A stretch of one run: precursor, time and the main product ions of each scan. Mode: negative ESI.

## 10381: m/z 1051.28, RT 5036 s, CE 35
masses = np.array([465.14,506.91,508.00,524.81,525.88,608.06,625.87,668.05,669.12,670.12,709.97,711.11,712.03,727.79,728.73,828.66])
heights = np.array([71,142,25,222,26,28,48,720,164,37,999,126,37,248,48,20])

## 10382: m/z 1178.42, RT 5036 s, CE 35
masses = np.array([422.82,465.16,506.97,507.98,524.83,608.01,625.59,668.14,669.19,710.02,711.16,727.67,751.20,933.66,1130.65,1145.49])
heights = np.array([36,142,227,52,313,50,44,999,277,829,174,39,23,26,32,22])

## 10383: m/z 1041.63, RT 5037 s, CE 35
masses = np.array([545.24,587.24,631.20,821.73,857.21])
heights = np.array([38,38,999,25,796])

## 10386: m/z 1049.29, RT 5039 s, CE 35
masses = np.array([422.52,465.18,506.93,508.04,524.83,608.15,625.78,668.09,669.10,710.03,711.08,727.89])
heights = np.array([37,119,214,41,255,48,57,999,78,952,89,180])

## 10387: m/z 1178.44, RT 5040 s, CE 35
masses = np.array([422.96,465.07,506.98,508.02,524.92,608.09,609.08,625.81,668.09,669.08,709.99,711.05,727.68,728.48])
heights = np.array([39,123,176,43,195,121,28,58,999,193,676,113,82,32])

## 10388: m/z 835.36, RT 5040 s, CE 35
masses = np.array([589.88,591.13,591.99,599.38,600.34,601.42])
heights = np.array([45,22,35,999,287,51])

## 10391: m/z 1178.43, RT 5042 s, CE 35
masses = np.array([422.98,447.16,465.08,506.86,508.03,524.85,525.85,608.08,625.83,668.06,669.14,710.01,711.12,727.77,1076.89])
heights = np.array([28,20,155,140,26,203,20,55,25,999,231,667,131,58,20])

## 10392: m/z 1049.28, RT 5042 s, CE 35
masses = np.array([423.27,464.98,506.81,524.95,525.84,581.06,608.01,625.78,668.11,669.22,710.00,711.03,716.87,727.90,728.60,828.25,911.88,987.79,1002.50])
heights = np.array([26,79,215,201,23,24,74,46,941,135,999,87,27,336,21,53,29,35,43])

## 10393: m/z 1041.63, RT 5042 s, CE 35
masses = np.array([545.27,587.35,631.22,857.26])
heights = np.array([31,51,999,921])

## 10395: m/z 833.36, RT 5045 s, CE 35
masses = np.array([340.68,589.65,591.87,599.28,600.36,734.35,773.95,774.98])
heights = np.array([21,46,60,999,193,26,33,25])

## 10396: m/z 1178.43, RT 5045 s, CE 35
masses = np.array([422.71,447.01,465.17,466.07,506.99,507.83,524.83,608.09,625.95,668.01,669.16,710.00,711.16,727.79,728.92])
heights = np.array([56,26,138,23,206,31,215,104,50,999,208,702,103,69,32])

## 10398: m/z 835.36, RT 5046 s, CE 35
masses = np.array([589.82,590.81,591.86,599.30,600.29,601.33])
heights = np.array([32,28,45,999,388,107])

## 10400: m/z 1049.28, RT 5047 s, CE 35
masses = np.array([422.66,464.97,507.11,524.86,608.30,625.75,668.09,669.18,709.99,710.96,727.85,828.93,968.94])
heights = np.array([24,56,141,201,28,41,845,53,999,100,151,21,30])

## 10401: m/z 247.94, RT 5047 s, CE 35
masses = np.array([151.68,188.85,204.03])
heights = np.array([999,334,192])

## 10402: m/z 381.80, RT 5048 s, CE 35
masses = np.array([220.69,248.86,258.06,264.10,265.11,266.07,267.17,282.89,299.77,302.10,303.16,304.47,305.91,323.85,324.59,337.92,346.91,353.01,364.05])
heights = np.array([25,48,34,30,209,39,22,58,31,999,80,49,22,98,22,38,68,40,22])

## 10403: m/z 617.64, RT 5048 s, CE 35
masses = np.array([217.99,252.75,289.90,294.82,305.20,353.24,360.00,366.40,367.18,370.12,372.05,397.02,442.03,467.12,476.86,478.26,491.22,512.74,538.29,550.42,574.05,575.04,581.56,589.95,599.51])
heights = np.array([56,33,30,55,30,26,34,33,58,70,72,40,53,39,999,39,108,76,64,30,354,175,24,49,49])

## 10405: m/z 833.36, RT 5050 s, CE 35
masses = np.array([589.82,590.85,591.88,599.29,600.30])
heights = np.array([113,31,38,999,433])

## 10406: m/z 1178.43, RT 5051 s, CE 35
masses = np.array([465.30,506.98,667.78,669.46,710.09])
heights = np.array([252,286,561,131,999])

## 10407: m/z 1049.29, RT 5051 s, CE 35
masses = np.array([321.86,465.03,507.02,524.81,608.04,625.70,668.04,669.01,710.03,711.15,727.88])
heights = np.array([27,69,175,184,41,66,848,72,999,70,123])

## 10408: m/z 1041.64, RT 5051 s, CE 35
masses = np.array([545.10,587.29,631.13,857.27,858.18])
heights = np.array([54,32,999,963,44])

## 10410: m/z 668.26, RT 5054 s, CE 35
masses = np.array([202.10,219.81,244.07,262.11,263.03,276.17,303.97,305.04,321.98,399.11,405.05,406.07,443.81,444.92,447.06,448.17,465.08,466.16,608.37,609.02,610.78,611.85,626.10,627.11])
heights = np.array([160,22,99,967,56,24,69,22,37,36,320,91,40,43,999,125,272,21,206,76,132,31,361,96])

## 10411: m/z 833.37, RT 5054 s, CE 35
masses = np.array([340.92,589.88,591.97,599.28,600.25])
heights = np.array([24,112,42,999,334])

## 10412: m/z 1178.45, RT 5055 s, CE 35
masses = np.array([422.98,447.10,465.02,466.10,506.94,507.86,524.83,608.27,625.73,668.13,669.17,709.96,710.94,727.82])
heights = np.array([25,26,142,23,198,32,166,75,49,999,211,639,98,54])

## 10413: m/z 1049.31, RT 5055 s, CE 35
masses = np.array([422.71,465.15,506.98,524.89,607.98,625.75,668.08,669.11,710.01,711.00,727.78,828.75])
heights = np.array([32,68,123,207,46,83,784,47,999,38,225,21])

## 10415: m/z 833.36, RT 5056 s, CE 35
masses = np.array([589.81,591.96,599.28,600.30])
heights = np.array([66,31,999,299])

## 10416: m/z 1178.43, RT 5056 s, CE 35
masses = np.array([422.81,465.16,506.93,507.95,524.86,608.01,625.82,668.08,669.05,710.01,711.07,727.92])
heights = np.array([31,169,194,25,185,97,52,999,255,622,108,51])

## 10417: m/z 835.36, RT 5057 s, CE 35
masses = np.array([589.95,592.00,599.35,600.35,601.47])
heights = np.array([25,48,999,378,80])

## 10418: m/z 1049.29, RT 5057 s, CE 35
masses = np.array([321.95,422.76,465.12,506.99,524.80,608.10,625.95,668.05,710.01,727.92])
heights = np.array([25,34,91,146,246,37,64,896,999,202])

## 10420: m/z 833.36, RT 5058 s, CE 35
masses = np.array([340.84,589.87,590.88,592.02,599.31,600.42])
heights = np.array([21,125,22,49,999,316])

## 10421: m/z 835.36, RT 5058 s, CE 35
masses = np.array([589.88,592.07,599.34,600.36,601.43,602.44])
heights = np.array([29,39,999,362,60,25])

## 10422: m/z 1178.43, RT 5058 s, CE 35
masses = np.array([422.94,447.00,465.09,506.89,508.01,524.79,608.02,625.87,668.11,669.10,710.00,710.98,727.78])
heights = np.array([36,25,163,173,34,171,113,38,999,185,593,144,71])

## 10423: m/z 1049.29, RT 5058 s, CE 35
masses = np.array([422.67,465.17,506.95,524.78,608.17,625.88,668.08,669.04,709.98,711.06,727.26,727.90])
heights = np.array([24,87,153,217,31,72,784,36,999,54,20,169])

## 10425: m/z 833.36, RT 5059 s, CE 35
masses = np.array([589.81,592.02,599.36,600.41])
heights = np.array([72,26,999,394])

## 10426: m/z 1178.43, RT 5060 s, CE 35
masses = np.array([405.09,422.77,447.03,465.13,466.10,506.91,507.94,524.82,525.77,608.10,625.95,668.08,669.10,710.00,710.96,727.86])
heights = np.array([25,33,21,157,27,186,22,207,31,87,34,999,152,668,81,69])

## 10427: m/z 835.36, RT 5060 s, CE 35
masses = np.array([589.96,591.97,599.34,600.35,601.36])
heights = np.array([25,45,999,356,70])

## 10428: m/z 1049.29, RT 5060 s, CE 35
masses = np.array([321.83,422.76,465.17,506.97,524.92,607.93,625.88,668.07,668.95,710.00,727.34,727.96])
heights = np.array([34,21,52,128,245,40,56,866,22,999,31,195])

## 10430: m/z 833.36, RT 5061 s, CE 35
masses = np.array([589.88,591.91,599.28,600.39])
heights = np.array([117,37,999,332])

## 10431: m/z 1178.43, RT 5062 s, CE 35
masses = np.array([405.19,465.06,506.97,507.92,524.73,525.99,608.26,609.18,625.85,668.16,669.23,709.97,711.06,728.02])
heights = np.array([31,170,189,34,220,32,70,27,47,999,168,724,142,62])

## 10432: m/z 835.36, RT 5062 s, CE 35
masses = np.array([589.94,591.91,599.28,600.27,601.30])
heights = np.array([31,38,999,325,70])

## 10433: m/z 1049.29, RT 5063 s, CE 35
masses = np.array([321.78,422.71,465.11,506.98,524.79,608.13,625.82,668.13,710.00,727.44,728.04,828.78])
heights = np.array([24,24,94,152,224,39,75,770,999,56,155,21])

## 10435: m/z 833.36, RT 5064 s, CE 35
masses = np.array([340.82,589.89,591.90,599.29,600.31])
heights = np.array([20,90,39,999,330])

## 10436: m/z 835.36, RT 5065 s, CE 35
masses = np.array([589.81,592.01,599.29,600.29,601.34])
heights = np.array([26,36,999,336,63])

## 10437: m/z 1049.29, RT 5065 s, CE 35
masses = np.array([321.89,422.82,465.19,506.99,524.76,608.26,625.90,668.11,669.26,709.94,710.96,727.31,727.95,828.66])
heights = np.array([30,24,69,134,214,28,66,802,25,999,34,25,170,22])

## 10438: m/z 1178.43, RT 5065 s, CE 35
masses = np.array([405.17,422.80,465.13,506.92,508.02,524.76,525.84,608.12,625.58,626.27,668.06,669.07,709.97,710.94,727.83])
heights = np.array([22,23,138,213,24,177,22,87,46,23,999,186,619,146,48])

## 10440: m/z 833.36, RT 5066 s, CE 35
masses = np.array([589.86,591.97,599.32,600.40])
heights = np.array([93,30,999,315])

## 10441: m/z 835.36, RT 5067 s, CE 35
masses = np.array([590.02,591.97,599.35,600.43,601.31])
heights = np.array([23,34,999,313,80])

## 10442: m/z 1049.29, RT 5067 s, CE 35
masses = np.array([422.71,465.14,506.95,524.35,525.00,608.15,625.77,668.05,669.04,710.00,711.12,727.80])
heights = np.array([22,53,170,26,179,45,87,891,95,999,80,224])

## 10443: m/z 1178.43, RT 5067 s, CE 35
masses = np.array([422.53,465.13,507.00,507.92,524.86,525.92,608.02,626.15,668.05,669.13,709.40,710.06,711.18,727.96])
heights = np.array([32,115,176,23,201,31,48,32,999,224,69,550,98,59])

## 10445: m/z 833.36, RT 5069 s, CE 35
masses = np.array([589.91,590.99,599.35,600.33])
heights = np.array([67,26,999,316])

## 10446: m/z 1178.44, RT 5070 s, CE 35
masses = np.array([405.12,422.76,465.01,506.90,508.01,524.81,608.32,625.82,668.12,669.17,710.01,710.96,727.89,1077.28])
heights = np.array([22,25,154,192,24,184,93,59,999,220,627,118,48,31])

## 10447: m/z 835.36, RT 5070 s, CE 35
masses = np.array([589.90,591.94,599.32,600.30,601.31])
heights = np.array([24,33,999,338,94])
